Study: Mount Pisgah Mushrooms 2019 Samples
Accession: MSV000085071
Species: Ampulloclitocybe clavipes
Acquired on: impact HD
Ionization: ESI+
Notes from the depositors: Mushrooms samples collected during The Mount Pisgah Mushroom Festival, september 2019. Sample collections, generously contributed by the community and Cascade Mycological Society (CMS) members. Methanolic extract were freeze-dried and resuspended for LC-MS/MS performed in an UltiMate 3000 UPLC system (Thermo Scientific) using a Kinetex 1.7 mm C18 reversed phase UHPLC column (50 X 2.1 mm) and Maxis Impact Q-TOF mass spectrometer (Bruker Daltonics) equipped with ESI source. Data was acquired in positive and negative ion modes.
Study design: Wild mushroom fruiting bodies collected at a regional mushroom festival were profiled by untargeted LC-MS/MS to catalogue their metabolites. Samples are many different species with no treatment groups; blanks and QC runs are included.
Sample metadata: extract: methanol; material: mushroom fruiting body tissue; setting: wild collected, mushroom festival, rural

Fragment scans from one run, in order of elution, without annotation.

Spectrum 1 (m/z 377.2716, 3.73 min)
strong (>30%): 182.133
medium (5-30%): 377.271 362.265 361.275 359.260 269.176 237.143 219.131 186.084 185.077 184.068 183.138 183.062 169.046 168.037 83.053
weak (<5%): 375.255 358.232 206.170

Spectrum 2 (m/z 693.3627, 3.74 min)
strong (>30%): 662.338 661.336 645.312 644.308 236.123
medium (5-30%): 693.362 663.341 646.315 426.196 382.187 381.183 355.204 338.178 337.192 307.117 282.100 268.152 261.109 245.113 240.155 217.116 208.126 146.036
weak (<5%): 616.314 369.174 237.126 99.051

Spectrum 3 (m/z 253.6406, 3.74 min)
strong (>30%): 237.132 186.085 127.006
medium (5-30%): 230.078 219.119 209.136 195.119 191.124 185.078 184.067 171.000 169.044 168.035 163.125 149.073 147.093 139.044 138.041 135.055 133.076 121.074 119.058 111.053 107.056 105.041 95.055 93.041 91.024

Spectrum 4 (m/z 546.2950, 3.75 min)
strong (>30%): 459.224 443.228
medium (5-30%): 546.294 461.225 460.227 457.208 444.232 307.139 184.053

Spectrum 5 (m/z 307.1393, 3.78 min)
strong (>30%): 307.142 225.075 201.072 198.072 193.102 187.055 186.048 177.034 175.052 173.038 169.044 145.077 145.040 143.062 123.017 119.058 109.072 107.057 95.056 81.038
medium (5-30%): 215.088 185.075 168.037 161.036 155.062 133.075 121.039 99.015

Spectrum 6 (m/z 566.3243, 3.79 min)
strong (>30%): 522.333 319.215 230.079 199.094 186.085 185.077 184.070
medium (5-30%): 524.335 523.336 505.324 504.321 445.246 320.219 308.221 282.186 231.082 222.179 212.103 205.140 166.112 147.020 145.019 127.006
weak (<5%): 301.204 194.145 187.088 180.128 177.106

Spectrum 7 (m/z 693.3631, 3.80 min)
strong (>30%): 662.337 661.335 645.310 644.308 353.221 337.192 236.123
medium (5-30%): 693.366 663.339 646.313 382.186 381.183 367.199 365.182 362.102 355.202 338.178 310.179 307.118 282.102 268.151 261.108 245.113 240.154 217.115 208.126 185.077 146.036

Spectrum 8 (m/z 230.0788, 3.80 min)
strong (>30%): 127.006
medium (5-30%): 228.104 186.085 169.046 145.065 143.002 137.070 99.992
weak (<5%): 158.073

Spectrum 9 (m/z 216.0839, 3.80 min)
strong (>30%): 198.072 170.074 170.038
medium (5-30%): 199.077 171.078 142.040 115.026
weak (<5%): 171.041 155.048

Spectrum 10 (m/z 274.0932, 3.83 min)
strong (>30%): 242.065 215.075 214.068 196.056 186.071 168.059 158.074 146.072
medium (5-30%): 256.082 212.052 197.061 169.063 159.077 105.005
weak (<5%): 243.069 224.054 187.075

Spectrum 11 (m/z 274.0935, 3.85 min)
strong (>30%): 242.065 215.075 214.068 196.056 186.071 168.059 158.074 146.073
medium (5-30%): 256.082 212.052 197.060 191.123 187.075 185.076 169.064 159.077 135.055 127.006 125.998 105.005
weak (<5%): 243.069 228.084 216.078 170.074 170.053 130.039

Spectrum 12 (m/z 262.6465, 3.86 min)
strong (>30%): 186.086 127.006
medium (5-30%): 230.079 209.092 185.077 171.000 143.003 133.076 128.009 119.058 105.042 95.055
weak (<5%): 237.089 187.089 152.989 147.092 129.002 123.090 109.073 81.037

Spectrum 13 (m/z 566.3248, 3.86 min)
strong (>30%): 522.333 504.323 319.216 230.079 199.094 186.085 185.077 184.069
medium (5-30%): 566.332 524.337 523.336 505.325 446.251 445.246 320.218 301.203 255.162 235.153 231.082 222.178 212.104 198.088 195.076 194.146 187.088 166.113 145.018 127.006

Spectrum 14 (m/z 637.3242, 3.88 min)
strong (>30%): 426.197 261.109 245.113 217.116 184.113 146.036
medium (5-30%): 637.324 428.249 369.173 357.172 307.116 299.126 283.104 282.100 281.136 270.097 265.072 246.116 228.085 218.118 212.111 185.116 182.060 166.100 147.040 120.054 118.038 72.047

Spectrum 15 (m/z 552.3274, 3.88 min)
strong (>30%): 552.327 184.053
medium (5-30%): 550.327 534.313 512.314 494.300 452.307 406.298 200.066 198.103 185.058 154.110 104.078
weak (<5%): 506.319 186.085 95.031 86.066

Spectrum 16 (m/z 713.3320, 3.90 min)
strong (>30%): 681.305 665.281 664.278 284.127
medium (5-30%): 713.332 683.311 682.308 666.284 430.191 429.186 403.206 387.184 386.181 385.195 358.183 341.141 316.154 301.154 285.130 282.100 256.130 233.076 217.079 146.036
weak (<5%): 636.282 401.190 353.141 265.072

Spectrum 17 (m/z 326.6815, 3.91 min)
strong (>30%): 229.070 185.078 155.062 127.006 71.051
medium (5-30%): 325.127 323.111 309.162 301.128 283.112 281.092 275.097 257.085 244.129 226.117 225.109 198.083 197.114 186.084 170.053 157.077 156.069 125.997 121.073 109.072 95.056 93.040 81.038

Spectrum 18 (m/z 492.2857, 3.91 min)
strong (>30%): 492.285 478.264 477.262 179.035
medium (5-30%): 490.272 479.273 476.261 475.288 458.276 457.273 406.171 375.128 208.078 184.069 183.062 182.055 169.044 168.037 167.027 166.022 162.068 136.992 120.054
weak (<5%): 489.285 185.080 180.040 156.056 109.048

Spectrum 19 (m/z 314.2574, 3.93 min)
strong (>30%): 312.217 142.134
medium (5-30%): 151.087 147.093 143.139 130.025 123.065 121.074 95.056 83.054
weak (<5%): 224.183 119.058 107.057 105.041

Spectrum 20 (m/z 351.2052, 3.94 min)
strong (>30%): 351.205
medium (5-30%): 349.189 335.222 333.196 321.243 317.208 308.208 292.212 290.198 269.177 222.072 213.145 186.085 185.079 149.072 133.078 127.006 121.074 112.085 109.073 107.057 105.041 95.056 93.039 79.021
weak (<5%): 303.234 155.060 143.062

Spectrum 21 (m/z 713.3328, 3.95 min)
strong (>30%): 681.305 665.282 664.277 386.183 385.195 284.126
medium (5-30%): 682.307 667.389 666.283 608.316 430.191 429.185 403.206 401.190 387.181 358.182 341.140 316.155 301.155 288.159 285.129 282.099 279.085 265.073 256.129 233.076 217.080 146.036

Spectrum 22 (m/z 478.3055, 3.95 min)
strong (>30%): 478.306 463.281 169.045
medium (5-30%): 476.299 475.309 465.284 464.285 430.302 278.162 251.129 232.153 220.086 185.073 184.070 183.062 170.051 168.037 167.029 166.022 136.992
weak (<5%): 475.264 462.269 459.304 187.102 137.999 120.053 109.049 95.055

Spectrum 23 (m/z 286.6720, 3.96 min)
strong (>30%): 276.114 228.107
medium (5-30%): 277.116 261.088 241.080 229.109 182.053 168.037 152.094 139.008 137.069 136.061 131.030 124.990 122.044 120.054 109.048 107.057 83.054
weak (<5%): 167.031 157.064 140.010 111.053

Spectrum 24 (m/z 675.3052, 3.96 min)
strong (>30%): 656.407 612.417 610.405 353.221 235.092 232.115 230.078 186.085 185.078 120.054
medium (5-30%): 675.301 672.397 655.396 654.394 628.412 611.406 592.394 554.376 475.262 387.198 354.223 351.204 349.189 347.176 277.203 229.071 213.133 195.119

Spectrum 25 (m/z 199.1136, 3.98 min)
strong (>30%): 165.032 135.055 125.033 111.016
medium (5-30%): 181.103 166.036 163.090 145.077 135.090 130.052 129.043 126.039 121.038 119.057 119.034 117.042 109.037 107.057 105.042 97.035 95.055 95.021 93.039 91.023 83.018 81.038 79.022
weak (<5%): 107.021

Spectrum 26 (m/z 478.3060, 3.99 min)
strong (>30%): 478.306 463.281 169.045
medium (5-30%): 465.284 464.284 462.274 448.259 184.069 170.050 168.037 167.029 137.999 136.992
weak (<5%): 461.266 445.272 323.156 183.062 166.021 151.009

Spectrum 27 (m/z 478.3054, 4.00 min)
strong (>30%): 478.306 464.285 463.282
medium (5-30%): 465.283 462.274 449.260 448.258 184.069 169.045 168.037
weak (<5%): 434.253 183.062 170.051 166.022 136.992

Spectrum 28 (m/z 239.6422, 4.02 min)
strong (>30%): 184.070 169.045
medium (5-30%): 170.048 168.037 137.999 136.991
weak (<5%): 185.072 171.041 167.029

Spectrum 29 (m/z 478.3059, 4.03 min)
strong (>30%): 478.305 463.281
medium (5-30%): 465.286 464.285 462.273 449.261 448.259 183.062 170.051 169.045 168.037 167.029 166.021 136.991
weak (<5%): 430.300 296.166 151.009

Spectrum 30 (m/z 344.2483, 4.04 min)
strong (>30%): 344.249
medium (5-30%): 286.167
weak (<5%): 288.181 287.174 272.152 230.170 229.166 228.157 195.118 186.108 173.095 172.091 158.074 146.072 131.049 121.074
